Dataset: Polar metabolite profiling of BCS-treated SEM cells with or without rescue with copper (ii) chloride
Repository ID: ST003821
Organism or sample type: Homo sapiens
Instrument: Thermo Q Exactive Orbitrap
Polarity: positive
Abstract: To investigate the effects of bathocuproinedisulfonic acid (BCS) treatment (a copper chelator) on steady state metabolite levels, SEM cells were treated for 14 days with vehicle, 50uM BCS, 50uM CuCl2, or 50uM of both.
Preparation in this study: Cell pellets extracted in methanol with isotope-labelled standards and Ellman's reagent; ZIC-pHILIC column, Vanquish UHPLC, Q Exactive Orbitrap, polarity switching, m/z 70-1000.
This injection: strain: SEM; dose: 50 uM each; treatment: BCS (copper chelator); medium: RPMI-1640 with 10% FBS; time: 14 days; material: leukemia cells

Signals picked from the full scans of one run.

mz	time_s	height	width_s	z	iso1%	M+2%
302.052	490	2.7e5	9	-	-	-
471.112	490	2.3e5	7	-	-	-
446.149	490	1.9e5	7	-	-	-
158.081	490	1.9e5	19	-	-	-
140.011	490	1.8e5	7	-	-	-
167.107	490	1.4e5	89	-	-	-
100.076	490	1.2e5	159	-	-	-
290.268	490	1.1e5	61	-	-	-
383.092	490	9.4e4	10	-	-	-
366.114	492	6.2e5	10	-	-	-
413.061	492	4.3e5	9	-	-	-
183.040	492	4.1e5	12	-	-	-
182.027	492	3.7e5	25	-	-	-
305.110	492	3.1e5	9	-	-	-
262.049	492	1.6e5	12	-	-	-
285.013	493	7.4e5	10	-	-	-
98.984	493	6.1e5	10	-	-	-
178.071	493	5.4e5	19	-	-	-
227.103	493	5.2e5	13	-	-	-
245.113	493	4.3e5	13	-	-	-
291.021	493	2.9e5	7	-	-	-
569.060	493	2.4e5	6	-	-	-
325.030	493	2.0e5	7	-	-	-
350.120	493	1.7e5	7	-	-	-
283.042	493	1.5e5	22	-	-	-
227.066	493	1.3e5	24	-	-	-
448.232	493	1.1e5	13	-	-	-
442.058	495	4.7e5	12	-	-	-
235.092	495	4.6e5	13	-	-	-
160.060	495	4.4e5	16	-	-	-
257.077	495	3.6e5	36	-	-	-
297.096	495	3.1e5	7	-	-	-
207.086	495	2.6e5	9	-	-	-
300.994	495	2.6e5	7	-	-	-
195.061	495	2.1e5	9	-	-	-
279.118	495	1.9e5	16	-	-	-
124.039	495	1.8e5	28	-	-	-
142.134	495	1.6e5	58	-	-	-
347.096	495	1.6e5	7	-	-	-
188.075	495	1.6e5	10	-	-	-
211.169	495	1.5e5	68	-	-	-
254.069	495	1.4e5	7	-	-	-
118.065	495	1.3e5	13	-	-	-
497.059	496	8.1e5	10	-	-	-
239.139	496	8.0e5	21	1	13	-
333.081	496	7.9e5	10	-	-	-
501.053	496	7.5e5	12	-	-	-
393.049	496	7.0e5	12	-	-	-
391.052	496	6.8e5	10	-	-	-
707.070	496	6.5e5	12	-	-	-
165.076	496	5.7e5	7	-	-	-
215.066	496	5.4e5	12	-	-	-
215.055	496	4.2e5	13	-	-	-
197.056	496	4.0e5	18	-	-	-
503.050	496	3.9e5	10	-	-	-
194.085	496	3.9e5	15	-	-	-
147.065	496	3.8e5	6	-	-	-
210.061	496	3.7e5	18	-	-	-
276.071	496	3.6e5	22	-	-	-
233.077	496	3.5e5	18	-	-	-
315.069	496	3.5e5	15	-	-	-
194.118	496	3.5e5	343	-	-	-
258.058	496	3.4e5	16	-	-	-
285.071	496	3.3e5	9	-	-	-
230.066	496	3.2e5	21	-	-	-
358.054	496	3.1e5	12	-	-	-
100.112	496	3.0e5	36	-	-	-
389.055	496	2.9e5	10	-	-	-
552.060	496	2.9e5	9	-	-	-
326.088	496	2.9e5	9	-	-	-
174.076	496	2.9e5	40	-	-	-
206.066	496	2.9e5	34	-	-	-
222.097	496	2.8e5	46	-	-	-
213.094	496	2.8e5	13	-	-	-
234.061	496	2.7e5	7	-	-	-
554.053	496	2.6e5	7	-	-	-
322.008	496	2.6e5	13	-	-	-
139.039	496	2.6e5	9	-	-	-
185.027	496	2.6e5	7	-	-	-
382.999	496	2.6e5	6	-	-	-
495.062	496	2.6e5	13	-	-	-
145.061	496	2.5e5	18	-	-	-
514.055	496	2.5e5	6	-	-	-
79.229	496	2.4e5	10	-	-	-
228.098	496	2.4e5	28	-	-	-
296.097	496	2.3e5	13	-	-	-
162.040	496	2.3e5	7	-	-	-
273.058	496	2.3e5	25	-	-	-
472.128	496	2.2e5	15	-	-	-
184.073	496	2.2e5	22	-	-	-
355.063	496	2.2e5	10	-	-	-
550.063	496	2.2e5	9	-	-	-
658.063	496	2.0e5	10	-	-	-
154.086	496	2.0e5	19	-	-	-
605.062	496	2.0e5	7	-	-	-
79.007	496	2.0e5	10	-	-	-
338.341	496	1.9e5	10	-	-	-
660.059	496	1.9e5	7	-	-	-
127.050	496	1.8e5	19	-	-	-
290.087	496	1.8e5	10	-	-	-
